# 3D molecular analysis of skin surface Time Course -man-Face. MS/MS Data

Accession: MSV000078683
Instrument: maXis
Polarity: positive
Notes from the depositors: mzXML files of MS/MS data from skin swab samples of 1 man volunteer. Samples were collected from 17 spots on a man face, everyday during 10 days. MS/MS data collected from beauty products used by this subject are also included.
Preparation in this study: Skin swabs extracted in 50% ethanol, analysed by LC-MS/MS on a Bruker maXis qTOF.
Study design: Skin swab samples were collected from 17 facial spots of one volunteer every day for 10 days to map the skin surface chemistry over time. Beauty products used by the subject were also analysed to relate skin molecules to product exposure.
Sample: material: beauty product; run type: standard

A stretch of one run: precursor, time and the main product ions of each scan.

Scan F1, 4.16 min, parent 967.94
**above 40% of base peak** 337.92
**10-40%** 158.97	177.11	224.94	234.42	242.62	287.71	338.92	339.92	341.93	376.90	391.52	506.12	652.84	652.88	653.85	654.85	655.87	682.00	804.63	816.68	841.87	863.06	872.37	881.78	915.47
**below 10%** 338.03	794.94

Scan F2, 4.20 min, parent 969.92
**above 40% of base peak** 337.92	339.92
**10-40%** 93.57	202.86	252.83	336.26	337.76	338.92	339.04	341.91	342.93	520.76	649.86	652.85	653.87	654.84	656.84	658.59	716.67	718.82	757.24	909.01	912.07	924.85	933.01
**below 10%** 296.14	424.21	914.43

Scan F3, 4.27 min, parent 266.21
**above 40% of base peak** 266.17
**10-40%** 98.92	121.10	140.05	173.01	183.50	227.19	232.14	241.09	249.15	249.25	251.14	266.24
**below 10%** 144.60	257.48

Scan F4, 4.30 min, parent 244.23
**above 40% of base peak** 226.18
**10-40%** 87.57	111.21	163.15	171.47	173.13	185.27	198.18	226.89	227.17	244.11	244.27
**below 10%** 231.91

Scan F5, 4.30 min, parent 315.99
**above 40% of base peak** 126.57	127.01	141.98	169.98	189.95	206.94	207.95	208.95	209.95	218.94	232.93
**10-40%** 77.11	86.38	109.10	116.96	149.06	159.98	168.97	175.94	188.93	208.98	268.97	279.24	286.12	291.90	298.93	299.90	300.94

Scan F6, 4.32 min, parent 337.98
**above 40% of base peak** 125.06	199.00	267.45	280.24	296.30	307.38	337.92	338.04	338.11	338.16

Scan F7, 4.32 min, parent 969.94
**above 40% of base peak** 337.92	339.92
**10-40%** 338.93	340.92	652.86	654.85
**below 10%** 128.86	185.21	208.71	224.73	248.29	269.24	292.48	305.14	334.91	342.90	374.86	526.81	616.01	634.67	653.85	655.86	656.22	656.91	764.12	848.82	865.47	880.94

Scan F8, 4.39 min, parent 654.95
**above 40% of base peak** 337.92	339.92
**10-40%** 337.10	338.92
**below 10%** 156.59	156.95	202.99	223.62	226.95	236.02	265.97	273.16	273.47	291.23	337.70	337.98	338.01	338.11	339.29	340.92	341.92	342.92	355.93	357.93	372.20	615.07	652.65	655.35

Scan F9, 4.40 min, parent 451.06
**above 40% of base peak** 337.92	339.91
**10-40%** 92.26	104.19	135.06	159.03	196.08	198.58	239.09	270.90	271.01	329.94	337.63	338.93	355.94	358.92	393.30	408.16	451.28
**below 10%** 338.37	339.41	339.45

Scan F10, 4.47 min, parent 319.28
**above 40% of base peak** 316.93	319.22
**10-40%** 82.13	172.97	192.94	210.11	216.93	230.93	291.37	317.21	317.24	319.15
**below 10%** 233.45	259.91

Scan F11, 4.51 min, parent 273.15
**above 40% of base peak** 273.11
**10-40%** 80.28	107.07	107.86	136.55	141.07	153.13	188.99	203.06	224.91	234.12	271.18	271.20	271.28	273.17
**below 10%** 125.03	196.32	209.22

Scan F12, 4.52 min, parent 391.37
**above 40% of base peak** 204.07	280.13	318.20	368.55	373.17	377.33
**10-40%** 128.91	192.29
